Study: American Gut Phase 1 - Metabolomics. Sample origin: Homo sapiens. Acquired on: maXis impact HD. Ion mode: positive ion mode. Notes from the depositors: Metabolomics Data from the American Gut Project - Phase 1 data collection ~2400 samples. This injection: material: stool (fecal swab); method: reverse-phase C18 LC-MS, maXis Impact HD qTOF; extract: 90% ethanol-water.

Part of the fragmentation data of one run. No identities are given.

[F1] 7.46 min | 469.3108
[82.1110,3], [89.0610,2], [95.0829,2], [113.0567,2], [123.1144,2], [129.0681,2], [133.0861,1], [138.0108,2], [159.1121,2], [163.1591,2], [166.0933,1], [184.1042,1], [188.0709,3], [219.1241,2], [237.1509,1], [287.2668,3], [296.2978,2], [309.2779,11], [322.0827,2], [322.3134,1], [367.2748,1], [404.3318,2], [412.2791,1], [412.3097,1], [423.3374,2], [466.5341,3], [467.3124,2], [469.3147,100]

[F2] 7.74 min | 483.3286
[86.0588,10], [117.0936,6], [213.0757,5], [215.1628,6], [225.0993,8], [232.0840,7], [243.0979,5], [249.1071,4], [284.2731,7], [303.1123,5], [305.2423,4], [308.9510,4], [336.3322,5], [359.1986,5], [362.3079,5], [383.2967,5], [385.0043,4], [419.0567,6], [429.8174,9], [433.3668,4], [454.3647,6], [462.7664,5], [467.5548,7], [480.3488,4], [480.5428,5], [481.3464,100], [481.8156,5], [483.3333,91]

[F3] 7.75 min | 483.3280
[87.0461,9], [100.0818,5], [117.0894,4], [121.0955,3], [157.9991,3], [163.1490,4], [185.0255,3], [199.1676,5], [296.9557,5], [297.2797,4], [321.0781,5], [329.9406,3], [339.2748,4], [343.3109,4], [343.9756,3], [360.9413,5], [361.2059,4], [400.9847,3], [407.3302,4], [441.2280,4], [464.2811,3], [480.2980,4], [480.3389,3], [481.3521,100], [483.3289,66]

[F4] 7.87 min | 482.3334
[81.0302,4], [86.1045,8], [89.0598,9], [97.1021,4], [115.1015,4], [115.1155,3], [117.0894,7], [133.0834,12], [149.0284,3], [160.1231,4], [173.1586,12], [174.1559,4], [175.1004,4], [175.1307,6], [185.1362,7], [186.1373,5], [188.1038,6], [214.1542,4], [232.1360,7], [242.2878,8], [243.1591,4], [267.2675,6], [276.1490,6], [304.2460,6], [311.2924,100], [312.2964,22], [343.7483,5], [479.8111,4]

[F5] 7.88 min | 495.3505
[87.0423,4], [89.0595,19], [102.0673,4], [133.0846,24], [177.1124,18], [178.1129,4], [199.1244,3], [221.1354,5], [239.1456,3], [267.2691,4], [311.2536,4], [311.2943,100], [312.2991,26], [313.2996,4]

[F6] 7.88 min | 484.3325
[81.0703,5], [87.0420,3], [89.0605,4], [97.0979,3], [115.0382,3], [117.0905,4], [133.0870,10], [166.0892,4], [267.2696,11], [311.2933,100], [312.2972,27], [325.2935,4], [351.1920,3], [481.2563,5]

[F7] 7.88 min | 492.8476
[81.0698,5], [89.0593,15], [131.0792,3], [133.0857,20], [177.1122,14], [199.1042,3], [221.1374,6], [267.2649,4], [268.2794,3], [311.2947,100], [312.3007,30], [371.2386,4]

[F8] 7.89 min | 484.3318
[84.0885,3], [89.0561,4], [95.0842,7], [97.1002,4], [133.0863,13], [144.0743,8], [157.1212,4], [166.0919,9], [173.1542,3], [177.1124,8], [267.2715,9], [268.2775,4], [311.2964,100], [312.3012,18], [313.2925,4], [351.2008,4], [421.2450,4], [481.2708,5], [481.3582,5]

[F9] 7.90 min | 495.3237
[79.0520,3], [80.0550,3], [89.0596,8], [107.0679,3], [109.1051,3], [111.0729,3], [113.1306,3], [117.0917,3], [133.0841,16], [143.1040,4], [145.1010,3], [155.0979,8], [177.1096,9], [199.1242,3], [199.1661,2], [221.1377,4], [228.2032,3], [254.1504,4], [255.2361,2], [265.1596,3], [274.1352,3], [293.2478,3], [311.0740,3], [311.2917,72], [312.2531,3], [312.2937,20], [421.2702,3], [495.3219,100]

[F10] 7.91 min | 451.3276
[81.0592,4], [87.0451,3], [89.0569,15], [98.9832,6], [133.0843,44], [134.0876,4], [177.1079,22], [178.1108,4], [183.1384,6], [183.1736,8], [185.1883,4], [221.1408,7], [249.2579,4], [255.2331,6], [267.2644,6], [268.2709,5], [290.0836,3], [311.2530,5], [311.2944,100], [312.2975,40], [383.2555,3], [433.3511,3]

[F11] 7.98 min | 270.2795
[95.0872,8], [125.9648,4], [151.1483,4], [156.9576,4], [227.1985,4], [268.2943,4], [270.2809,100]

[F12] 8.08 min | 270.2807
[95.0895,100], [151.1506,76], [245.9702,59]

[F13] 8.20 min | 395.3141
[105.0372,4], [140.0732,4], [191.1849,4], [197.1331,5], [239.1581,4], [348.7965,4], [393.1664,5], [393.2035,5], [393.3121,7], [395.3112,100]

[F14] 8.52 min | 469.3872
[85.1029,4], [89.0498,3], [101.0559,2], [107.0835,3], [133.0860,3], [136.0752,3], [137.0937,4], [155.0161,4], [157.1005,4], [171.1087,3], [189.1141,4], [219.0231,3], [239.1492,3], [242.2768,3], [270.2345,3], [347.2806,3], [352.0327,3], [407.3569,3], [408.2361,4], [437.3136,2], [448.3170,4], [466.5298,14], [467.3341,72], [467.5370,16], [467.6849,3], [469.3890,100]

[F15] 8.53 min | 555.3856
[89.0601,5], [101.0564,6], [115.0774,7], [117.0896,10], [131.0995,5], [135.1103,5], [144.8833,6], [146.1049,15], [148.1002,7], [173.1329,6], [250.1762,5], [269.1472,5], [278.2265,8], [311.2954,9], [312.3043,6], [318.3135,5], [323.2433,6], [327.2640,6], [372.2127,6], [375.7777,6], [403.3362,7], [455.4651,6], [459.3586,8], [501.3203,5], [534.0435,5], [535.5275,6], [552.3986,7], [555.3832,100]

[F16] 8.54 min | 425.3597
[133.0851,6], [151.0552,6], [173.1521,6], [182.1023,7], [222.1577,5], [226.1559,9], [243.2070,7], [251.1873,8], [253.1011,8], [308.2745,10], [310.0299,10], [311.2956,8], [336.3246,5], [371.9636,5], [408.3704,6], [423.3018,13], [423.3613,6], [425.3569,100]

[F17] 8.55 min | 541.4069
[87.0408,7], [90.0508,4], [117.0891,7], [165.1476,5], [215.1295,4], [233.1743,4], [234.1759,5], [257.1504,5], [259.1637,4], [261.0952,5], [267.2657,6], [269.2498,3], [281.2955,4], [282.2751,4], [283.2754,11], [284.2957,5], [311.2990,12], [325.1875,5], [355.0775,3], [399.2150,4], [426.3622,4], [459.3072,6], [480.8022,4], [520.5374,5], [538.3562,4], [539.3375,4], [539.3955,5], [541.4070,100]

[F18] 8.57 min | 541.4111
[99.0810,6], [102.0973,9], [109.1025,10], [115.0769,10], [117.0877,15], [118.8456,7], [203.1254,10], [216.1518,8], [216.1751,8], [227.2023,31], [254.2297,10], [259.1601,9], [282.2851,11], [283.2808,19], [301.2980,6], [313.2085,9], [319.1526,6], [372.1047,7], [373.0529,7], [423.2696,7], [429.3030,10], [456.3193,7], [487.3257,10], [510.2279,6], [538.4418,7], [538.5276,10], [539.4218,7], [541.4065,100]

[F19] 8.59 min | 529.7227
[77.0612,7], [85.1026,7], [99.0794,7], [101.0949,7], [108.0859,5], [113.1184,7], [117.0911,100], [118.0899,5], [125.1342,4], [137.1030,5], [146.1087,12], [169.0864,5], [175.1054,7], [175.1332,81], [176.1373,5], [204.1517,20], [227.2102,6], [233.1742,36], [234.1793,11], [236.2386,5], [251.2006,4], [283.2616,4], [287.2382,5], [291.2217,5], [292.2267,5], [339.3337,6], [395.7264,4], [527.3866,11]

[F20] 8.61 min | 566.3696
[89.0609,8], [117.0877,8], [118.0961,9], [133.0954,9], [165.0849,21], [175.1310,24], [177.1071,9], [183.1751,9], [199.1613,8], [227.2005,47], [255.2407,17], [256.2408,10], [262.1923,8], [273.1572,8], [282.2778,30], [282.9773,8], [283.2637,24], [283.2925,11], [284.2262,9], [287.1604,12], [291.2272,9], [308.1497,10], [310.2950,14], [368.7156,10], [392.8318,8], [564.3907,27], [564.6375,11], [566.3710,100]

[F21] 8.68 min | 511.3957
[117.0907,11], [133.0823,5], [174.0748,6], [183.1738,5], [226.0709,6], [227.2010,15], [228.2085,7], [230.2156,6], [234.1729,9], [249.1385,9], [256.2600,12], [257.2673,4], [267.1652,6], [283.2653,12], [284.2974,4], [300.3055,4], [309.2781,4], [339.2930,5], [362.0944,8], [375.2704,6], [381.3214,5], [389.3305,5], [435.3600,6], [465.3354,7], [508.4446,4], [508.5439,100], [509.5497,57], [511.3911,96]

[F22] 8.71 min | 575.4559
[105.0761,5], [115.0758,5], [117.0909,13], [123.0852,6], [147.1259,6], [171.1375,100], [172.1450,9], [175.1498,5], [177.1731,6], [183.1239,5], [199.1674,37], [200.1759,6], [206.1438,7], [227.2005,35], [240.9707,5], [241.1292,5], [255.2314,96], [256.2333,19], [279.2326,6], [304.1789,5], [324.7258,7], [334.2410,6], [374.3611,5], [475.3873,4], [559.4725,7], [572.4100,6], [572.4523,8], [573.3654,16]

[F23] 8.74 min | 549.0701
[83.0875,10], [98.9818,7], [108.0859,15], [115.0744,13], [117.0894,92], [133.0881,8], [146.1086,15], [157.1264,9], [175.1323,100], [197.1764,10], [199.1710,52], [204.1490,10], [227.2021,45], [233.1726,40], [234.1709,8], [247.2093,7], [282.2761,11], [291.2205,12], [303.2752,8], [349.2286,10], [428.3353,8], [429.2519,8], [483.3461,7], [529.5076,7], [546.3738,7], [546.4825,14], [547.4064,9], [547.4957,8]

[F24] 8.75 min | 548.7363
[87.0402,10], [88.0498,5], [101.0950,6], [108.0855,8], [115.0761,10], [117.0909,86], [118.0943,10], [138.1089,4], [146.1134,10], [157.1221,10], [171.1120,6], [171.1359,13], [175.1313,100], [176.1358,5], [199.1698,19], [200.1737,9], [204.1529,24], [214.1624,5], [216.9214,4], [227.2020,26], [233.1742,29], [255.2298,4], [267.2390,4], [283.2923,5], [311.2994,5], [349.2578,6], [407.2997,7], [465.3344,7]

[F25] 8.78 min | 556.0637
[81.0299,14], [87.0449,10], [101.0972,6], [115.0749,18], [117.0895,19], [124.0866,6], [135.0979,10], [146.1170,6], [175.1339,47], [186.1222,43], [195.1490,9], [215.1447,15], [233.1731,34], [244.1674,26], [273.1808,6], [291.2111,17], [331.2283,6], [349.2708,6], [358.2748,9], [372.2439,6], [389.7674,6], [407.3047,10], [429.2905,8], [487.3197,7], [505.3390,6], [546.4036,7], [553.4103,100], [554.4146,59]

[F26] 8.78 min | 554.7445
[81.0305,41], [99.0779,18], [117.0894,100], [118.0929,10], [133.0847,11], [155.0790,10], [175.1349,53], [186.1217,31], [223.0624,10], [227.1999,30], [233.1774,35], [235.2014,9], [244.1691,10], [253.2079,10], [257.0924,14], [273.1802,13], [283.1891,10], [291.2230,11], [296.2695,14], [299.3050,10], [302.2064,11], [314.1969,13], [331.2320,11], [371.2393,17], [389.2596,13], [390.1667,9], [545.3836,10], [551.5241,11]

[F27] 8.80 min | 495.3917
[81.0719,5], [85.0989,4], [97.1018,10], [98.9842,100], [100.9000,4], [133.0855,4], [155.0079,10], [157.1040,4], [177.1608,4], [195.1297,7], [227.1919,4], [231.1436,6], [239.1134,4], [267.1752,10], [268.1765,11], [367.7092,3], [399.6735,3], [410.2385,3], [435.3577,25], [436.3584,6], [457.2854,6], [457.3372,10], [465.3599,6], [475.4369,3], [479.3597,8], [489.9315,3], [492.5659,4], [493.5474,4]

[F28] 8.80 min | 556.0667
[81.0298,41], [87.0450,7], [117.0913,100], [118.0942,5], [124.0856,8], [131.0413,7], [146.1133,5], [173.1523,6], [175.1314,67], [186.1229,41], [204.1523,6], [215.1434,34], [227.1959,8], [233.1458,7], [233.1774,27], [234.1803,11], [235.1817,6], [235.9041,5], [244.1640,14], [255.1512,6], [282.2185,5], [291.2170,28], [316.1484,5], [429.2840,11], [487.3249,7], [495.4109,6], [553.4061,9], [554.4083,22]

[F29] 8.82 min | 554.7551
[81.0302,9], [87.0430,15], [99.0414,7], [99.0800,12], [101.0605,9], [108.0869,8], [115.0766,8], [117.0904,100], [118.0920,11], [157.1029,19], [175.1293,64], [176.1378,17], [186.1280,33], [204.1559,11], [213.1847,8], [215.1428,27], [227.1973,19], [233.1742,45], [255.2293,7], [291.2146,10], [292.2185,12], [313.1982,14], [320.2424,8], [357.2869,7], [371.2229,7], [373.3845,10], [499.2582,8], [545.3705,8]

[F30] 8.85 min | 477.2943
[98.9834,100], [116.9951,7], [253.0384,3], [267.1682,10], [421.2319,4], [435.3576,11], [436.3614,3]

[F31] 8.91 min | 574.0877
[81.0323,13], [87.0423,9], [99.0815,11], [101.0588,17], [108.0846,17], [115.0730,12], [117.0900,100], [151.1127,9], [159.1369,11], [175.1318,50], [177.1416,9], [186.1240,13], [195.1461,17], [215.1505,19], [233.1722,30], [244.1671,14], [265.0674,9], [277.9089,9], [279.2326,9], [313.2009,11], [314.2062,9], [331.2249,9], [334.2420,9], [412.3066,11], [429.2859,11], [559.4739,12], [571.4149,12], [572.4313,9]

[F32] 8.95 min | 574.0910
[81.0296,15], [101.0958,15], [107.0786,9], [108.0871,8], [117.0903,100], [118.1004,9], [137.1174,7], [146.1133,18], [175.1339,35], [186.1228,39], [204.1535,10], [215.1411,52], [218.1681,7], [221.1571,8], [224.1584,7], [233.1727,29], [237.2009,7], [244.1619,16], [260.1847,7], [292.2158,9], [331.2073,7], [371.2419,16], [405.9763,7], [429.2927,8], [447.3071,10], [559.4758,8], [563.3663,8], [571.4196,14]

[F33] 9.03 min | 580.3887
[99.1184,12], [117.0921,27], [119.0869,12], [175.1294,14], [186.1267,12], [198.9031,9], [227.1924,13], [237.2124,9], [244.1659,9], [255.2346,16], [265.2728,10], [280.2648,11], [282.2801,26], [295.2747,8], [296.2749,9], [299.2582,8], [309.3161,9], [323.2982,17], [325.3032,16], [341.3123,25], [360.2486,10], [487.8208,9], [561.5009,14], [563.5623,11], [577.4139,28], [577.4967,10], [577.9147,9], [580.3945,100]

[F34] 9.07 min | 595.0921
[81.0300,19], [87.0454,22], [99.0783,23], [101.0958,25], [117.0897,100], [166.1298,11], [168.0503,11], [175.1307,40], [186.1241,66], [204.1597,12], [215.1454,18], [216.1563,12], [227.2036,15], [233.1738,64], [234.1704,15], [244.1658,23], [255.2467,13], [273.1818,16], [279.1986,12], [291.2165,22], [292.2228,13], [295.2906,12], [310.3097,69], [311.2956,34], [327.3482,34], [339.2893,11], [350.2630,14], [593.3220,21]

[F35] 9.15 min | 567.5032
[117.0945,3], [281.2921,14], [282.2785,99], [283.2808,10], [299.3052,26], [300.3051,4], [309.3281,19], [310.3108,97], [311.3135,23], [327.3372,21], [328.3459,3], [565.5682,100], [567.5085,4]

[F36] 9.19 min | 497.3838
[83.0875,6], [87.0440,6], [98.9844,100], [117.0003,7], [123.1128,7], [124.1182,6], [132.0432,5], [187.0355,8], [189.1311,6], [195.2062,5], [267.1038,7], [267.1746,19], [268.1699,16], [285.1773,5], [358.8226,6], [360.3916,8], [391.3698,6], [431.3640,6], [435.3637,15], [436.3618,13], [437.3623,6], [453.3298,5], [457.3423,7], [459.3504,5], [494.5611,20], [495.3915,19], [495.5721,11], [497.3912,15]

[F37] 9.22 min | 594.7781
[81.0310,17], [99.0795,39], [101.0963,15], [117.0891,100], [130.1173,12], [137.1022,11], [145.0910,14], [146.1143,17], [175.1319,70], [176.1365,22], [186.1311,21], [215.1470,23], [233.1683,38], [243.0793,10], [255.1537,11], [273.1776,16], [279.8757,11], [291.2178,28], [309.3301,20], [310.3103,72], [311.3158,10], [313.2092,17], [327.3377,12], [389.2499,19], [407.3105,10], [429.2805,22], [446.2050,12], [465.3401,11]

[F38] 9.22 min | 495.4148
[87.0407,6], [98.9841,100], [100.1126,9], [100.9895,5], [133.0831,9], [157.1045,13], [171.1138,5], [215.1591,9], [255.2286,9], [256.2404,5], [257.2251,5], [267.1739,21], [283.1788,8], [293.2116,5], [315.1828,5], [338.8894,10], [435.3236,6], [435.3634,17], [436.3599,7], [437.8556,7], [453.3358,14], [454.3505,5], [455.3419,5], [457.3305,6], [478.5112,6], [492.3273,11], [493.5315,7], [495.4196,10]

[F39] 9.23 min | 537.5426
[87.0446,9], [98.9834,8], [133.0880,11], [145.0745,5], [151.0977,6], [155.1768,6], [173.1226,7], [195.0680,6], [197.0221,5], [198.9089,16], [199.9062,9], [203.1243,5], [268.2730,7], [275.0892,5], [277.2954,8], [281.2920,6], [282.2772,100], [283.2834,24], [299.2428,7], [299.3087,25], [300.3017,8], [309.8118,5], [315.0827,7], [355.0683,12], [372.0983,6], [477.2564,6], [509.4005,6], [535.4930,10]

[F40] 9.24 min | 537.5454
[83.0864,6], [98.9819,9], [99.0747,5], [131.1046,6], [133.0869,7], [145.0814,6], [177.1052,6], [198.9071,17], [223.2058,6], [250.2553,5], [255.2348,10], [264.2759,8], [268.2748,5], [272.2546,8], [281.2951,21], [282.2774,100], [283.2825,16], [284.2878,5], [295.7039,6], [297.8198,5], [298.2441,6], [299.3062,25], [300.2863,6], [312.2083,9], [371.1011,13], [419.2401,6], [522.4958,5], [535.3071,6]

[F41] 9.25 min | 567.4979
[83.0842,3], [108.0876,4], [227.1991,3], [281.2914,11], [282.2796,100], [283.2814,25], [284.2668,5], [299.3055,16], [300.3081,9], [309.3296,15], [310.3093,87], [311.3089,16], [327.3362,14], [328.3387,4], [329.3372,4], [565.5678,96], [567.4954,9]

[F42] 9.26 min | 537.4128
[87.0420,19], [101.0684,5], [133.0887,7], [146.1085,5], [198.9055,5], [201.8052,4], [203.1298,6], [225.0480,5], [268.2929,4], [271.2949,6], [281.2930,10], [282.2789,73], [283.2823,9], [285.0052,6], [299.3029,16], [307.0711,5], [331.2616,5], [355.0754,5], [355.1949,5], [509.3520,4], [516.7645,4], [518.2670,5], [521.3823,4], [522.4800,6], [533.4663,5], [535.4295,5], [535.5137,6], [537.4093,100]

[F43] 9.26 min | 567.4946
[108.0902,4], [118.9965,3], [149.1974,3], [237.2165,3], [281.2930,17], [281.9635,4], [282.2804,100], [283.2814,27], [284.2888,4], [299.3071,14], [300.3127,5], [309.3274,9], [310.3094,91], [310.8813,5], [311.3116,13], [327.3402,13], [328.3466,4], [337.2036,4], [550.0726,3], [550.5459,3], [563.6884,3], [564.6104,6], [565.2808,3], [565.3201,3], [565.4802,4], [565.5660,78]

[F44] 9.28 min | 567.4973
[108.0905,3], [115.0722,4], [117.0902,4], [163.1501,3], [281.2930,16], [282.2756,91], [283.2607,5], [283.2808,6], [299.3055,15], [300.3033,14], [309.2753,3], [309.3307,10], [310.3115,94], [311.3116,18], [312.3112,6], [327.3369,21], [328.3073,4], [328.3387,7], [397.3958,3], [550.5189,7], [564.3867,5], [564.6235,5], [565.5643,100]

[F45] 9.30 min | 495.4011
[85.1041,8], [87.0437,5], [98.9840,100], [116.9977,8], [119.0660,9], [126.1341,6], [184.8901,5], [187.1677,5], [230.2144,5], [240.2269,6], [256.2511,6], [267.1834,7], [268.1755,5], [283.1692,9], [299.7952,5], [308.8022,5], [324.8300,7], [339.2844,6], [375.3622,7], [376.2648,8], [435.3640,41], [437.3586,10], [457.3443,11], [464.1461,4], [478.5007,6], [491.9446,5], [493.2245,6], [495.3986,5]

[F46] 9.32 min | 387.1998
[91.0521,7], [135.1238,12], [177.1114,10], [283.1497,9], [301.1469,10], [322.9378,6], [324.3236,5], [328.2739,10], [339.3450,18], [341.1960,22], [385.2152,8], [385.2652,22], [387.1982,100]

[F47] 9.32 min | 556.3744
[83.0840,23], [95.0820,27], [99.0805,25], [124.0854,100], [154.1574,25], [175.1347,25], [193.0914,25], [194.1931,24], [227.2047,25], [238.2235,29], [252.2682,39], [270.2805,99], [279.3065,28], [282.2825,27], [284.2907,41], [285.2917,35], [299.3071,41], [327.1941,24], [331.2356,24], [414.7763,31], [483.4015,25], [493.6953,28], [521.5189,49], [535.5508,33], [536.4875,25], [538.5185,100], [539.5233,73], [554.8674,32]

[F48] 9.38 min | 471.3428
[98.9825,100], [133.0885,43], [135.1158,49], [164.1130,30], [175.0145,34], [283.2738,62], [424.3392,47], [468.5341,70], [469.8132,41]

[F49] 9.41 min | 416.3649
[109.0481,4], [111.1199,4], [123.0799,7], [123.1241,3], [124.0868,6], [147.0817,4], [150.0671,20], [151.0744,99], [152.0791,5], [159.1093,4], [164.0826,4], [165.0904,6], [177.1279,6], [191.1075,14], [205.1204,13], [395.0916,3], [416.3655,100]

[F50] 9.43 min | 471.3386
[87.0415,4], [98.9844,9], [121.0650,4], [143.0914,6], [172.1445,5], [185.1286,3], [195.1411,3], [201.1228,3], [201.1634,4], [353.1552,3], [408.2451,5], [410.2523,3], [411.3212,5], [424.3447,3], [466.9707,3], [468.8423,5], [469.2631,3], [469.3045,5], [469.3344,4], [469.3815,3], [469.4471,4], [471.3342,100]

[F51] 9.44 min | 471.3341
[85.0627,5], [104.9922,12], [162.9088,4], [188.1592,4], [212.2403,4], [233.1880,4], [262.8355,6], [276.8080,5], [329.2033,7], [361.1869,3], [410.7840,4], [411.3180,3], [427.4147,4], [437.8046,4], [468.3090,4], [468.4237,7], [468.5511,7], [469.2256,3], [469.3018,4], [469.4200,8], [471.3374,100]
